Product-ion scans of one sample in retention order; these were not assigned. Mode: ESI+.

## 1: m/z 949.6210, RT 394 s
peaks = [
    (184.072,100),
    (185.074,8),
    (462.288,3),
    (496.339,98),
    (497.343,21),
    (498.345,5),
    (518.321,3)
]

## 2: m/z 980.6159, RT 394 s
peaks = [
    (184.072,100),
    (185.081,4),
    (186.074,2),
    (313.232,2),
    (313.272,11),
    (314.279,4),
    (339.284,3),
    (436.282,7),
    (437.282,2),
    (454.290,31),
    (455.297,6),
    (456.298,5),
    (478.333,3),
    (496.337,91),
    (497.339,21),
    (498.343,5),
    (518.315,7),
    (519.332,3),
    (530.319,2)
]

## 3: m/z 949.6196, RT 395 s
peaks = [
    (184.072,85),
    (185.074,4),
    (496.336,100),
    (497.341,26),
    (498.343,5)
]

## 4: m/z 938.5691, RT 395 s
peaks = [
    (184.071,6),
    (216.063,6),
    (282.277,3),
    (313.272,67),
    (314.277,11),
    (393.233,6),
    (394.251,3),
    (436.277,26),
    (437.286,5),
    (454.200,2),
    (454.291,100),
    (455.292,23),
    (456.292,5),
    (476.279,4),
    (477.284,3),
    (496.335,5),
    (518.320,5)
]

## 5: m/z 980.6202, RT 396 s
peaks = [
    (104.109,9),
    (184.042,3),
    (184.074,100),
    (185.073,6),
    (186.082,3),
    (192.062,2),
    (231.102,2),
    (253.104,2),
    (310.139,2),
    (313.273,12),
    (314.275,5),
    (339.303,2),
    (394.241,2),
    (436.271,4),
    (454.185,2),
    (454.249,7),
    (454.290,24),
    (455.293,6),
    (496.341,62),
    (497.342,11),
    (498.339,3),
    (500.145,2),
    (504.321,4),
    (518.321,5),
    (519.322,3),
    (524.386,3),
    (545.201,2),
    (549.429,2)
]

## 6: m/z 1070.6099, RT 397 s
peaks = [
    (104.105,2),
    (184.077,7),
    (216.065,2),
    (282.282,2),
    (313.271,20),
    (314.273,6),
    (393.248,4),
    (436.281,19),
    (437.280,3),
    (454.233,6),
    (454.291,100),
    (455.220,3),
    (455.294,19),
    (456.301,9),
    (496.339,12),
    (497.347,3),
    (518.320,3)
]

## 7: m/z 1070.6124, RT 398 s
peaks = [
    (104.106,4),
    (184.075,13),
    (216.067,4),
    (313.269,14),
    (314.272,5),
    (339.295,3),
    (369.261,2),
    (436.278,14),
    (437.283,4),
    (451.309,2),
    (454.224,2),
    (454.292,100),
    (455.292,20),
    (456.295,6),
    (476.275,4),
    (496.340,25),
    (497.342,6),
    (498.340,3),
    (518.322,13),
    (546.337,3),
    (570.351,2),
    (571.351,2),
    (618.254,6)
]

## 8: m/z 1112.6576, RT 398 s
peaks = [
    (104.104,7),
    (184.072,15),
    (478.325,3),
    (496.338,100),
    (497.343,28),
    (498.337,4),
    (518.317,8)
]

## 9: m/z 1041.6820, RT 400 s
peaks = [
    (104.108,13),
    (184.071,15),
    (478.329,4),
    (496.337,100),
    (497.341,27),
    (498.338,6),
    (518.330,5),
    (528.328,2),
    (546.258,3),
    (546.352,76),
    (547.356,28),
    (548.359,4),
    (599.437,2),
    (649.464,3),
    (1041.687,30)
]

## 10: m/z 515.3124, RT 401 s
peaks = [
    (86.096,2),
    (104.106,42),
    (146.981,8),
    (313.273,6),
    (459.246,100),
    (460.251,5),
    (478.324,5)
]

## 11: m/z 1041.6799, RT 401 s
peaks = [
    (104.106,18),
    (184.072,14),
    (185.071,2),
    (478.321,3),
    (496.336,100),
    (497.337,29),
    (498.348,5),
    (510.358,2),
    (518.314,9),
    (528.347,4),
    (546.285,3),
    (546.350,78),
    (547.355,30),
    (548.359,5),
    (649.441,3),
    (1041.691,32)
]

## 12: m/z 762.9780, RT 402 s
peaks = [
    (104.107,100),
    (184.070,48),
    (185.078,8),
    (459.236,9),
    (478.335,4),
    (496.325,16),
    (497.340,6),
    (508.333,4),
    (510.339,4),
    (516.809,4),
    (518.319,51),
    (519.320,42),
    (520.329,4),
    (760.581,15)
]

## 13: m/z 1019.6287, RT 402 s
peaks = [
    (104.107,16),
    (184.073,10),
    (438.267,2),
    (459.244,3),
    (480.301,2),
    (496.212,3),
    (496.335,93),
    (497.336,24),
    (498.347,4),
    (518.319,21),
    (519.322,8),
    (520.332,2),
    (521.338,3),
    (522.346,26),
    (523.349,6),
    (540.349,2),
    (544.334,2),
    (546.346,3),
    (625.444,4),
    (1013.645,4),
    (1014.661,7),
    (1015.638,17),
    (1016.535,2),
    (1016.658,7),
    (1017.411,3),
    (1017.677,100),
    (1019.630,6)
]

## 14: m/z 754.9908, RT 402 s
peaks = [
    (104.105,21),
    (184.070,22),
    (459.243,13),
    (460.254,3),
    (479.319,3),
    (496.336,100),
    (497.335,20),
    (498.333,6),
    (518.221,3),
    (518.318,77),
    (519.322,24),
    (520.324,4),
    (599.437,2)
]

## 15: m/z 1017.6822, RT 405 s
peaks = [
    (104.105,19),
    (184.072,73),
    (420.286,2),
    (438.292,25),
    (439.300,10),
    (440.305,2),
    (459.240,3),
    (478.323,4),
    (496.336,100),
    (497.340,28),
    (498.351,4),
    (518.324,21),
    (519.324,7),
    (520.338,5),
    (522.352,79),
    (523.356,26),
    (524.352,5),
    (536.364,3),
    (540.365,2),
    (625.446,2),
    (1013.628,2),
    (1014.652,3),
    (1017.686,30)
]

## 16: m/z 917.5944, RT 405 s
peaks = [
    (155.009,3),
    (198.055,4),
    (216.062,3),
    (266.276,3),
    (284.296,3),
    (308.294,4),
    (309.300,2),
    (339.288,62),
    (340.290,12),
    (341.292,4),
    (395.254,2),
    (419.254,5),
    (420.253,3),
    (420.290,3),
    (438.297,59),
    (439.298,12),
    (440.317,3),
    (462.294,25),
    (463.300,5),
    (480.306,100),
    (481.311,22),
    (482.321,3),
    (496.338,3),
    (544.333,4)
]

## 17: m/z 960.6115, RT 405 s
peaks = [
    (184.072,31),
    (185.079,4),
    (216.066,2),
    (308.294,2),
    (339.287,49),
    (340.292,11),
    (419.254,6),
    (420.257,3),
    (438.304,4),
    (462.298,21),
    (463.295,6),
    (480.307,100),
    (481.313,26),
    (482.308,4),
    (483.317,2),
    (496.344,5),
    (518.316,2),
    (519.321,2),
    (522.353,27),
    (523.354,6),
    (524.372,4)
]

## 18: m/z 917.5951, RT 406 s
peaks = [
    (198.050,3),
    (216.063,5),
    (266.278,4),
    (284.291,4),
    (308.294,3),
    (339.287,52),
    (340.292,10),
    (395.253,2),
    (419.251,7),
    (420.281,5),
    (438.295,46),
    (439.299,9),
    (462.297,16),
    (463.305,5),
    (480.307,100),
    (481.309,24),
    (482.315,4),
    (544.328,4),
    (545.343,2)
]

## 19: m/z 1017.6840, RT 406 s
peaks = [
    (104.104,7),
    (105.113,3),
    (184.073,38),
    (185.078,4),
    (266.282,5),
    (284.294,9),
    (395.257,4),
    (420.282,5),
    (421.288,5),
    (438.295,100),
    (439.256,3),
    (439.303,32),
    (440.307,9),
    (462.299,6),
    (480.324,7),
    (496.339,71),
    (497.341,16),
    (498.346,4),
    (504.334,3),
    (518.311,6),
    (519.345,3),
    (522.355,42),
    (523.346,9),
    (536.368,4),
    (540.367,9),
    (544.353,3),
    (625.447,4),
    (1017.691,19)
]

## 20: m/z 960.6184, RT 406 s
peaks = [
    (104.105,11),
    (184.027,3),
    (184.040,4),
    (184.072,75),
    (185.075,7),
    (216.065,5),
    (258.102,2),
    (339.231,3),
    (339.286,50),
    (340.284,7),
    (341.292,3),
    (438.293,9),
    (439.294,3),
    (462.290,22),
    (463.298,9),
    (480.306,100),
    (481.308,32),
    (482.314,5),
    (496.339,6),
    (497.349,3),
    (502.280,3),
    (504.336,5),
    (505.349,2),
    (518.322,5),
    (520.343,3),
    (522.352,96),
    (523.356,28),
    (524.360,3)
]

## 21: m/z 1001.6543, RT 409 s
peaks = [
    (104.107,9),
    (124.998,2),
    (184.071,10),
    (438.289,3),
    (482.350,4),
    (483.359,3),
    (496.338,2),
    (504.344,2),
    (522.355,100),
    (523.358,32),
    (524.349,6),
    (544.332,5)
]

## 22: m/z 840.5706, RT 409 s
peaks = [
    (104.105,28),
    (105.110,4),
    (184.074,5),
    (187.153,2),
    (438.258,2),
    (485.215,3),
    (485.264,31),
    (486.266,8),
    (522.357,6),
    (523.347,2),
    (544.251,6),
    (544.336,100),
    (545.257,2),
    (545.340,24),
    (546.340,5),
    (577.265,2)
]

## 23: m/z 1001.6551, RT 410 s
peaks = [
    (104.107,11),
    (184.070,6),
    (480.343,24),
    (481.342,8),
    (482.356,20),
    (483.366,5),
    (504.337,2),
    (522.352,100),
    (523.285,3),
    (523.357,22),
    (524.368,6),
    (544.336,8)
]

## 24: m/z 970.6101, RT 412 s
peaks = [
    (104.109,5),
    (184.072,20),
    (185.076,3),
    (341.303,3),
    (365.298,2),
    (464.310,2),
    (504.342,6),
    (506.346,2),
    (522.268,3),
    (522.353,100),
    (523.357,23),
    (524.358,5),
    (544.355,3),
    (644.247,2)
]

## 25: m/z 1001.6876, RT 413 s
peaks = [
    (104.108,17),
    (184.074,14),
    (185.070,2),
    (464.309,2),
    (480.345,82),
    (481.347,21),
    (482.356,10),
    (494.359,2),
    (504.342,3),
    (520.355,3),
    (522.356,100),
    (523.356,20),
    (524.363,5),
    (544.341,6),
    (545.337,3),
    (1001.694,21)
]

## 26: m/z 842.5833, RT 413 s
peaks = [
    (86.096,2),
    (104.107,35),
    (184.074,5),
    (485.192,2),
    (485.263,40),
    (486.267,6),
    (487.265,2),
    (522.349,4),
    (544.336,100),
    (545.339,27),
    (546.342,5)
]

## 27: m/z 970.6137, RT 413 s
peaks = [
    (104.106,12),
    (163.115,5),
    (184.074,26),
    (257.128,4),
    (365.311,7),
    (443.260,6),
    (446.312,5),
    (464.319,17),
    (468.295,7),
    (480.341,17),
    (481.356,6),
    (485.264,4),
    (486.298,6),
    (488.314,5),
    (502.323,5),
    (506.323,24),
    (507.326,7),
    (508.285,6),
    (508.314,6),
    (510.360,9),
    (511.360,6),
    (518.318,7),
    (522.358,100),
    (523.356,48),
    (524.364,7),
    (544.340,6),
    (546.280,4),
    (852.682,5)
]

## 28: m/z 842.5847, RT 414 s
peaks = [
    (104.108,30),
    (151.076,2),
    (184.052,2),
    (184.075,3),
    (212.108,3),
    (229.081,2),
    (261.918,2),
    (291.219,2),
    (293.212,2),
    (341.287,3),
    (400.188,2),
    (459.234,3),
    (464.308,3),
    (466.313,2),
    (485.264,34),
    (486.267,5),
    (502.306,3),
    (518.289,3),
    (522.355,5),
    (544.332,100),
    (545.294,4),
    (545.337,36),
    (546.339,2)
]

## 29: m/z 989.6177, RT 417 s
peaks = [
    (104.105,4),
    (155.013,3),
    (184.073,6),
    (198.052,6),
    (199.051,4),
    (260.052,3),
    (292.299,5),
    (310.307,6),
    (311.313,3),
    (341.304,16),
    (342.308,9),
    (421.269,7),
    (422.261,3),
    (446.296,4),
    (447.308,4),
    (464.312,100),
    (465.315,31),
    (466.317,7),
    (467.316,3),
    (480.349,3),
    (506.317,4),
    (508.303,3),
    (522.353,29),
    (523.355,10),
    (526.310,14),
    (527.338,4),
    (528.297,3),
    (544.336,6)
]

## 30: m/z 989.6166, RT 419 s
peaks = [
    (173.018,4),
    (292.302,4),
    (310.310,4),
    (341.305,20),
    (342.307,6),
    (421.272,7),
    (446.298,6),
    (464.310,100),
    (465.318,29),
    (466.321,4),
    (508.306,6),
    (511.358,2),
    (522.357,6),
    (526.314,14),
    (527.327,5),
    (528.326,3),
    (548.281,2)
]

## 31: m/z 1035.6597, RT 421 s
peaks = [
    (104.106,6),
    (106.049,4),
    (155.007,5),
    (184.070,6),
    (341.298,3),
    (464.328,2),
    (492.354,3),
    (506.352,10),
    (507.355,3),
    (508.303,4),
    (508.376,18),
    (509.386,3),
    (510.354,100),
    (511.312,2),
    (511.359,21),
    (512.362,4),
    (522.344,2),
    (526.301,2),
    (532.326,3),
    (548.307,3),
    (548.379,7),
    (570.356,2)
]

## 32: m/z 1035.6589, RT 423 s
peaks = [
    (104.108,10),
    (184.070,7),
    (208.004,3),
    (341.302,7),
    (369.321,3),
    (415.308,2),
    (421.266,2),
    (459.183,2),
    (465.335,2),
    (490.178,3),
    (506.363,16),
    (507.361,11),
    (508.296,2),
    (508.376,20),
    (509.338,4),
    (509.376,9),
    (510.254,3),
    (510.353,100),
    (511.312,6),
    (511.361,20),
    (512.367,10),
    (522.332,2),
    (526.312,4),
    (548.271,3),
    (548.373,4),
    (549.382,2),
    (628.533,3),
    (991.667,2)
]

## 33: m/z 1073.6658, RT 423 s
peaks = [
    (88.040,2),
    (104.108,4),
    (152.154,2),
    (184.022,2),
    (184.047,3),
    (184.080,7),
    (185.062,2),
    (208.001,2),
    (244.127,3),
    (341.311,5),
    (443.249,3),
    (461.265,4),
    (506.349,3),
    (509.379,3),
    (510.351,4),
    (526.316,4),
    (527.309,3),
    (530.365,6),
    (544.327,3),
    (548.204,4),
    (548.296,79),
    (548.369,100),
    (549.215,2),
    (549.291,16),
    (549.370,20),
    (550.301,8),
    (550.381,4),
    (756.559,2)
]

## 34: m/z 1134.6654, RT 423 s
peaks = [
    (105.113,7),
    (106.049,16),
    (155.009,5),
    (186.017,5),
    (341.301,54),
    (342.302,16),
    (355.283,5),
    (421.270,11),
    (506.366,10),
    (508.299,24),
    (509.299,12),
    (510.349,12),
    (511.359,7),
    (522.355,11),
    (526.311,100),
    (527.316,24),
    (528.320,11),
    (532.332,7),
    (548.269,6),
    (548.373,6),
    (570.270,6),
    (623.328,5),
    (626.165,6)
]

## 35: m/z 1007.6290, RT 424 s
peaks = [
    (184.074,4),
    (341.303,100),
    (342.308,21),
    (421.283,8),
    (464.323,5),
    (478.284,5),
    (480.308,6),
    (480.346,6),
    (482.324,63),
    (483.320,19),
    (508.305,6),
    (522.346,5),
    (526.321,7),
    (528.343,4),
    (530.379,4),
    (548.287,5),
    (548.367,14),
    (710.096,5)
]

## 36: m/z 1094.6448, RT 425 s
peaks = [
    (88.036,7),
    (106.050,23),
    (155.007,5),
    (184.060,4),
    (260.049,13),
    (296.035,5),
    (341.300,59),
    (342.305,14),
    (354.292,4),
    (363.231,4),
    (372.319,5),
    (407.180,5),
    (421.266,32),
    (422.265,10),
    (452.296,5),
    (496.352,10),
    (506.356,4),
    (508.298,38),
    (509.292,9),
    (510.319,4),
    (511.364,5),
    (518.325,5),
    (522.356,6),
    (526.311,100),
    (527.307,25),
    (528.309,6),
    (570.273,14),
    (570.347,23)
]

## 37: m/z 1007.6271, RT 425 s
peaks = [
    (106.048,3),
    (123.079,2),
    (178.058,2),
    (197.091,2),
    (216.059,4),
    (327.205,2),
    (341.304,100),
    (342.216,2),
    (342.306,26),
    (343.307,5),
    (464.299,3),
    (481.327,2),
    (482.318,50),
    (483.288,3),
    (483.322,11),
    (485.305,2),
    (504.336,3),
    (508.302,5),
    (524.358,2),
    (526.318,6),
    (546.327,3),
    (548.299,8),
    (548.350,5),
    (549.339,3),
    (570.346,4)
]

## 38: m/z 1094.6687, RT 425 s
peaks = [
    (106.050,22),
    (341.303,69),
    (342.307,25),
    (354.290,9),
    (421.273,22),
    (422.255,7),
    (452.354,5),
    (483.251,5),
    (496.334,5),
    (508.298,31),
    (509.292,6),
    (525.368,5),
    (526.256,7),
    (526.314,100),
    (527.312,13),
    (548.290,10),
    (570.281,18),
    (570.362,9),
    (571.284,8),
    (839.425,5)
]

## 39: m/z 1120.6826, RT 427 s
peaks = [
    (88.037,4),
    (106.049,25),
    (242.043,5),
    (341.302,47),
    (342.313,10),
    (421.265,17),
    (422.281,11),
    (425.345,5),
    (482.327,8),
    (484.298,4),
    (494.310,4),
    (508.305,31),
    (509.302,7),
    (520.333,5),
    (522.348,7),
    (526.310,100),
    (527.311,38),
    (528.319,8),
    (548.301,11),
    (548.346,4),
    (552.324,5),
    (598.385,4),
    (599.365,5)
]

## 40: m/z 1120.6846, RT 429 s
peaks = [
    (106.051,17),
    (175.124,6),
    (341.307,35),
    (342.308,25),
    (354.299,11),
    (421.267,28),
    (422.272,8),
    (464.297,8),
    (482.321,38),
    (483.328,10),
    (496.298,5),
    (504.308,6),
    (508.308,31),
    (509.312,6),
    (524.351,6),
    (524.402,6),
    (526.252,14),
    (526.312,100),
    (527.315,23),
    (595.386,5),
    (636.340,6)
]

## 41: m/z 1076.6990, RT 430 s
peaks = [
    (104.107,2),
    (198.048,3),
    (215.143,3),
    (216.069,2),
    (289.107,2),
    (313.155,4),
    (341.301,31),
    (342.309,4),
    (343.311,4),
    (367.104,2),
    (421.269,3),
    (424.242,2),
    (462.296,2),
    (464.313,10),
    (465.310,5),
    (480.339,2),
    (482.259,4),
    (482.324,100),
    (483.322,25),
    (484.336,2),
    (548.289,4)
]

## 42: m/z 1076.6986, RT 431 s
peaks = [
    (135.080,3),
    (184.074,3),
    (311.306,3),
    (313.153,12),
    (313.205,3),
    (319.251,3),
    (341.302,26),
    (342.306,8),
    (393.202,3),
    (421.267,5),
    (464.313,15),
    (465.273,3),
    (465.308,6),
    (482.198,4),
    (482.321,100),
    (483.327,16),
    (484.337,4),
    (496.334,3),
    (504.295,4),
    (590.330,3),
    (598.373,8),
    (630.412,3),
    (683.415,3),
    (1049.048,3)
]

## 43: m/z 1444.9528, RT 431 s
peaks = [
    (341.307,5),
    (464.315,3),
    (482.218,3),
    (482.321,100),
    (483.331,21),
    (484.319,4),
    (963.567,2),
    (963.638,16),
    (964.627,9),
    (965.652,3)
]

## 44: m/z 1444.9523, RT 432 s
peaks = [
    (482.193,3),
    (482.320,80),
    (483.326,19),
    (963.530,7),
    (963.637,100),
    (964.525,6),
    (964.569,10),
    (964.642,52),
    (965.644,12),
    (966.639,4),
    (970.476,2),
    (1444.937,4)
]

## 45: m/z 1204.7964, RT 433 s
peaks = [
    (464.305,5),
    (465.315,3),
    (482.322,100),
    (483.329,33),
    (484.330,5),
    (505.316,2),
    (963.536,4),
    (963.643,20),
    (964.642,15),
    (965.647,9),
    (966.639,2)
]

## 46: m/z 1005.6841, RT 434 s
peaks = [
    (104.111,3),
    (184.036,4),
    (184.072,91),
    (185.076,6),
    (235.137,2),
    (341.301,16),
    (342.307,4),
    (421.264,4),
    (464.310,5),
    (465.310,2),
    (482.321,42),
    (483.327,10),
    (484.324,3),
    (522.345,7),
    (524.366,100),
    (525.371,31),
    (526.289,8),
    (526.371,4),
    (527.315,2)
]

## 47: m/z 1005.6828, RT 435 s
peaks = [
    (104.108,2),
    (184.073,91),
    (185.079,5),
    (341.300,7),
    (342.303,2),
    (464.312,4),
    (482.321,27),
    (483.327,5),
    (506.363,3),
    (522.354,4),
    (524.368,100),
    (525.372,36),
    (526.300,5),
    (526.375,5),
    (546.349,2)
]

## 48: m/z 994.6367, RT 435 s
peaks = [
    (104.105,6),
    (184.078,15),
    (198.049,6),
    (244.151,6),
    (310.314,10),
    (341.303,67),
    (342.305,10),
    (343.325,7),
    (406.161,6),
    (421.287,5),
    (464.308,14),
    (465.317,14),
    (482.323,100),
    (483.326,26),
    (504.307,20),
    (505.298,10),
    (508.336,6),
    (510.354,6),
    (511.348,6),
    (524.367,20),
    (526.284,6),
    (546.348,7)
]

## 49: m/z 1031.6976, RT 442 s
peaks = [
    (104.106,7),
    (184.072,7),
    (506.355,6),
    (510.343,2),
    (524.270,3),
    (524.368,100),
    (525.370,23),
    (526.380,6),
    (546.349,24),
    (547.356,10),
    (647.349,3)
]

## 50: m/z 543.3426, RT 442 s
peaks = [
    (104.107,55),
    (146.978,5),
    (341.304,6),
    (487.276,100),
    (488.278,9)
]

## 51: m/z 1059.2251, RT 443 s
peaks = [
    (524.371,100),
    (525.376,26),
    (546.284,4),
    (546.350,38),
    (547.307,5),
    (547.349,5),
    (596.360,4),
    (1047.736,53),
    (1048.745,29),
    (1049.739,12)
]

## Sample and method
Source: Mus musculus
MS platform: maXis
Study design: Antibiotic-treated mice were gavaged with individual bile acids (glycocholic, taurocholic, tyrosocholic, or a phenylalanocholic/leucocholic/tyrosocholic mix) or vehicle. Tissues and blood from many body sites were profiled by LC-MS to map bile acid distribution.
Background: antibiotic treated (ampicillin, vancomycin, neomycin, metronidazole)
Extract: methanol-water (7:3)
Method: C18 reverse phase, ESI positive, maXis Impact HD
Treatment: gavage of Glycocholic acid
Material: colon
Health: healthy
Data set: Antibiotic Mice All Tissue
Keywords: Antibiotics, Bile Acids, Mice tissue
